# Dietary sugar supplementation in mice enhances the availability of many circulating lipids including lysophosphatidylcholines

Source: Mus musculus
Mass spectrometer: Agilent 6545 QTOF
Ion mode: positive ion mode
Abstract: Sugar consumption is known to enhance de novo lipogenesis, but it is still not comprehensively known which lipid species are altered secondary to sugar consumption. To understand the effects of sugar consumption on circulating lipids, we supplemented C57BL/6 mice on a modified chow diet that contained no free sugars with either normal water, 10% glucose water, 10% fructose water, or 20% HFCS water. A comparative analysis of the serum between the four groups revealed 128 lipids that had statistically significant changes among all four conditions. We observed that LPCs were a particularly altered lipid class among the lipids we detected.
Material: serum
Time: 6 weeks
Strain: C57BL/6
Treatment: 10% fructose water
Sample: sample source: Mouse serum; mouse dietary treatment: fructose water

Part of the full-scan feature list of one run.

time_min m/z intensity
1.31 185.1 9.4e2
1.31 233.1 9.1e2
1.31 182.1 6.2e2
1.31 240.1 5.7e2
1.31 196.1 5.2e2
1.32 203.2 1.2e3
1.32 150.1 6.0e2
1.32 213.1 6.0e2
1.32 199.1 5.6e2
1.32 225.2 4.7e2
1.32 282.1 3.5e2
1.33 191.1 1.8e3
1.33 154.1 1.5e3
1.33 229.1 9.0e2
1.33 169.1 7.8e2
1.33 267.1 6.6e2
1.33 235.2 5.7e2
1.33 169.1 5.4e2
1.33 193.1 5.4e2
1.33 199.1 4.7e2
1.33 262.2 3.8e2
1.33 189.1 3.6e2
1.34 167.1 1.3e3
1.34 232.1 1.2e3
1.34 153.1 8.8e2
1.34 216.2 8.7e2
1.34 276.1 7.7e2
1.34 290.2 7.4e2
1.34 188.1 5.9e2
1.34 224.1 5.3e2
1.34 201.1 5.2e2
1.34 238.2 4.9e2
1.34 210.1 4.5e2
1.34 193.1 4.4e2
1.34 214.1 4.1e2
1.34 215.1 3.7e2
1.34 237.1 3.0e2
1.35 151.1 1.5e3
1.35 152.1 1.4e3
1.35 170.1 1.3e3
1.35 171.1 1.3e3
1.35 169.1 1.2e3
1.35 196.1 9.5e2
1.35 165.1 9.1e2
1.35 156.1 8.9e2
1.35 242.9 8.1e2
1.35 183.1 7.7e2
1.35 181.1 7.0e2
1.35 404.2 6.9e2
1.35 302.2 6.8e2
1.35 198.1 6.0e2
1.35 242.2 5.4e2
1.35 198.1 5.3e2
1.35 246.2 4.7e2
1.35 222.2 4.6e2
1.35 157.1 4.4e2
1.35 264.1 3.8e2
1.35 264.9 3.6e2
1.35 213.1 3.6e2
1.35 243.1 3.2e2
1.35 710.4 2.9e2
1.36 232.2 1.8e3
1.36 229.2 1.7e3
1.36 164.1 1.7e3
1.36 185.1 1.4e3
1.36 154.1 1.3e3
1.36 239.2 1.2e3
1.36 150.1 1.1e3
1.36 152.1 1.0e3
1.36 599.4 9.6e2
1.36 150.1 7.9e2
1.36 188.1 7.6e2
1.36 297.1 7.6e2
1.36 172.1 6.7e2
1.36 784.5 6.3e2
1.36 309.2 4.9e2
1.36 341.2 4.9e2
1.36 173.1 4.6e2
1.36 682.4 4.5e2
1.36 666.4 4.5e2
1.36 314.2 4.4e2
1.36 221.1 4.4e2
1.36 223.1 4.3e2
1.36 828.5 3.9e2
1.36 254.1 3.5e2
1.36 190.1 3.4e2
1.36 363.2 1.9e3
1.36 154.1 1.7e3
1.36 696.4 1.5e3
1.36 241.2 1.1e3
1.36 740.5 9.4e2
1.36 407.2 9.3e2
1.36 490.3 8.5e2
1.36 153.1 8.2e2
1.36 446.3 7.5e2
1.36 578.3 7.0e2
1.36 197.2 6.9e2
1.36 197.1 6.9e2
1.36 207.1 6.0e2
1.36 150.1 5.7e2
1.36 199.1 5.6e2
1.36 212.1 4.9e2
1.36 622.4 4.8e2
1.36 253.1 4.6e2
1.36 187.1 4.2e2
1.36 236.1 3.5e2
1.36 595.4 3.5e2
1.36 178.1 3.3e2
1.36 533.3 3.2e2
1.37 166.1 1.4e3
1.37 167.1 1.3e3
1.37 216.2 9.0e2
1.37 242.1 8.7e2
1.37 451.2 7.8e2
1.37 539.3 6.9e2
1.37 151.1 6.8e2
1.37 221.1 6.6e2
1.37 179.1 6.6e2
1.37 203.0 6.6e2
1.37 188.1 6.2e2
1.37 253.1 5.9e2
1.37 226.2 4.8e2
1.37 251.1 4.4e2
1.37 467.3 4.4e2
1.37 215.1 4.3e2
1.37 745.4 4.2e2
1.37 429.2 3.9e2
1.37 234.2 3.6e2
1.37 292.2 3.3e2
1.38 214.1 1.6e3
1.38 153.1 1.6e3
1.38 247.1 1.4e3
1.38 226.1 9.8e2
1.38 184.1 7.7e2
1.38 402.2 7.2e2
1.38 258.2 7.0e2
1.38 534.3 6.9e2
1.38 180.1 6.8e2
1.38 511.3 6.7e2
1.38 210.2 6.7e2
1.38 478.3 5.2e2
1.38 348.1 4.9e2
1.38 638.4 4.8e2
1.38 194.2 4.4e2
1.38 526.9 3.9e2
1.38 200.1 3.5e2
1.38 201.1 3.4e2
1.38 428.3 3.3e2
1.39 613.3 1.6e3
1.39 174.1 1.5e3
1.39 195.1 9.7e2
1.39 550.3 8.2e2
1.39 167.0 7.1e2
1.39 181.1 7.0e2
1.39 181.2 6.8e2
1.39 594.4 6.4e2
1.39 495.2 6.3e2
1.39 184.1 5.6e2
1.39 341.2 5.6e2
1.39 228.1 4.1e2
1.39 445.3 3.9e2
1.40 232.2 1.2e3
1.40 506.3 9.4e2
1.40 503.3 8.8e2
1.40 358.2 8.7e2
1.40 362.2 7.9e2
1.40 701.4 6.1e2
1.40 384.2 5.6e2
1.40 547.3 4.5e2
1.40 583.3 4.1e2
1.40 175.1 4.1e2
1.40 406.2 4.0e2
1.40 179.2 3.4e2
1.41 379.2 1.4e3
1.41 459.3 1.3e3
1.41 657.4 1.1e3
1.41 462.3 8.1e2
1.41 168.1 5.3e2
1.41 203.1 4.0e2
1.41 193.2 3.5e2
1.41 423.2 1.2e3
1.41 363.2 1.1e3
1.41 318.2 1.0e3
1.41 467.2 8.3e2
1.41 225.2 6.5e2
1.41 697.4 6.3e2
1.41 297.2 6.3e2
1.41 206.2 5.1e2
1.41 498.9 5.0e2
1.41 566.9 4.8e2
1.41 555.3 4.6e2
1.41 200.1 4.4e2
1.41 296.2 4.4e2
1.41 241.2 4.3e2
1.41 189.1 3.6e2
1.41 450.2 3.6e2
1.41 425.2 3.1e2
1.42 165.1 6.0e2
1.42 430.9 5.5e2
1.42 252.1 4.8e2
1.42 340.2 4.7e2
1.42 220.1 4.2e2
1.42 304.1 3.0e2
1.43 230.1 1.9e3
1.43 385.3 1.1e3
1.43 418.3 9.4e2
1.43 193.2 9.3e2
1.43 170.1 7.0e2
1.43 768.5 5.8e2
1.43 634.9 5.5e2
1.43 211.1 5.3e2
1.43 172.1 5.1e2
1.43 155.1 4.5e2
1.43 702.9 4.3e2
1.43 585.3 3.6e2
1.43 186.1 3.2e2
1.44 291.1 1.9e3
1.44 216.1 1.9e3
1.44 335.2 1.7e3
1.44 151.1 8.6e2
1.44 534.3 4.8e2
1.44 260.2 3.7e2
1.45 453.2 1.2e3
1.45 156.1 1.0e3
1.45 247.1 9.8e2
1.45 374.2 7.5e2
1.45 497.2 7.2e2
1.45 230.2 6.3e2
1.45 271.0 5.9e2
1.45 423.2 5.9e2
1.45 541.3 4.7e2
1.45 377.2 4.6e2
1.45 363.2 4.6e2
1.45 474.3 4.1e2
1.45 330.2 4.0e2
1.45 578.4 3.1e2
1.46 409.2 1.6e3
1.46 190.1 1.6e3
1.46 319.2 8.8e2
1.46 181.0 8.6e2
1.46 416.3 8.4e2
1.46 184.2 6.9e2
1.46 333.1 6.8e2
1.46 347.2 4.9e2
1.46 220.1 4.1e2
1.46 186.1 3.3e2
1.46 245.1 1.8e3
1.46 402.3 1.2e3
1.46 289.1 1.1e3
1.46 169.1 8.6e2
1.46 490.3 7.7e2
1.46 446.3 7.4e2
1.46 260.2 5.6e2
1.46 157.1 3.9e2
1.47 358.2 1.0e3
1.47 275.1 1.0e3
1.47 233.1 8.0e2
1.47 267.1 7.4e2
1.47 233.2 6.0e2
1.47 386.2 4.8e2
1.48 297.2 8.9e2
1.48 303.1 7.9e2
1.48 246.1 6.0e2
1.48 199.1 3.3e2
1.49 231.1 8.9e2
1.49 184.2 6.9e2
1.49 287.0 5.4e2
1.50 264.9 9.3e2
1.50 314.2 6.9e2
1.50 342.2 4.2e2
1.51 204.1 1.3e3
1.51 203.1 1.1e3
1.51 467.3 5.0e2
1.51 333.2 3.7e2
1.51 528.4 3.3e2
1.52 289.2 9.0e2
1.52 245.1 7.5e2
1.52 330.2 5.0e2
1.52 236.2 4.9e2
1.52 567.4 4.1e2
1.52 416.3 4.0e2
1.52 188.1 3.9e2
1.52 428.2 3.4e2
1.53 300.7 1.2e3
1.53 193.1 8.4e2
1.53 462.8 6.2e2
1.53 356.2 5.9e2
1.53 340.2 5.3e2
1.53 177.1 4.6e2
1.53 174.1 4.2e2
1.53 435.3 4.0e2
1.53 488.3 3.7e2
1.53 372.3 3.7e2
1.54 1051.7 1.1e3
1.54 242.9 1.1e3
1.54 253.2 7.2e2
1.54 434.8 6.6e2
1.54 250.2 6.2e2
1.54 400.3 6.0e2
1.54 384.2 5.0e2
1.54 311.2 4.9e2
1.54 682.8 4.2e2
1.54 660.8 4.1e2
1.55 170.1 8.0e2
1.55 504.3 6.7e2
1.55 191.1 5.4e2
1.55 223.1 5.3e2
1.55 312.2 4.9e2
1.55 334.7 4.7e2
1.55 194.1 4.3e2
1.55 186.2 4.3e2
1.55 202.2 4.2e2
1.55 386.3 4.1e2
1.55 474.3 4.0e2
1.55 430.3 3.8e2
1.55 189.1 3.6e2
1.55 504.9 3.2e2
1.55 532.4 3.2e2
1.55 229.1 3.0e2
1.55 370.2 2.8e2
1.56 347.2 3.6e2
1.56 456.8 3.3e2
1.56 351.6 1.2e3
1.56 351.9 6.2e2
1.56 638.8 6.0e2
1.56 576.9 4.4e2
1.56 273.1 3.8e2
1.56 836.8 3.4e2
1.56 325.2 3.3e2
1.56 281.1 2.8e2
1.57 576.4 7.0e2
1.57 151.1 5.4e2
1.57 728.4 5.4e2
1.57 434.9 4.2e2
1.57 264.2 3.8e2
1.57 414.3 3.7e2
1.57 288.2 3.6e2
1.58 440.9 1.0e3
1.58 616.8 7.6e2
1.58 184.2 6.7e2
1.58 331.2 4.7e2
1.58 223.1 4.7e2
1.58 180.1 3.9e2
1.58 303.2 3.4e2
1.59 238.1 6.4e2
1.59 267.2 4.7e2
1.59 264.2 3.9e2
1.59 309.2 3.3e2
1.60 287.1 8.8e2
1.60 516.3 3.6e2
1.60 488.3 3.5e2
1.60 444.3 3.4e2
1.60 295.2 3.4e2
1.60 345.2 1.1e3
1.60 684.4 5.9e2
1.60 205.1 4.9e2
1.60 552.3 4.8e2
1.60 320.2 4.3e2
1.60 193.1 4.1e2
1.60 206.1 3.7e2
1.60 198.2 3.7e2
1.60 458.3 3.6e2
1.60 848.5 3.5e2
1.60 760.5 3.5e2
1.60 610.8 3.3e2
1.60 206.2 3.2e2
1.61 237.1 9.1e2
1.61 251.2 8.2e2
1.61 181.2 6.2e2
1.61 323.2 5.2e2
1.61 263.2 4.7e2
1.61 428.3 4.1e2
1.61 472.3 4.1e2
1.61 670.4 4.1e2
1.61 204.2 3.7e2
1.61 216.2 3.5e2
1.61 660.5 3.2e2
1.62 197.1 9.2e2
1.62 640.4 6.0e2
1.62 167.2 5.0e2
1.62 596.4 4.5e2
1.62 307.2 4.2e2
1.62 587.4 3.4e2
1.62 716.4 3.2e2
1.62 295.2 3.1e2
1.63 211.1 1.4e3
1.63 418.9 1.2e3
1.63 219.2 4.9e2
1.63 400.3 4.5e2
1.63 281.2 3.0e2
1.64 296.2 1.7e3
1.64 159.1 1.1e3
1.64 222.1 5.5e2
1.64 179.1 4.8e2
1.64 267.2 4.7e2
1.65 257.1 1.3e3
1.65 251.1 1.0e3
1.65 251.2 9.5e2
1.65 265.1 5.7e2
1.65 165.1 5.0e2
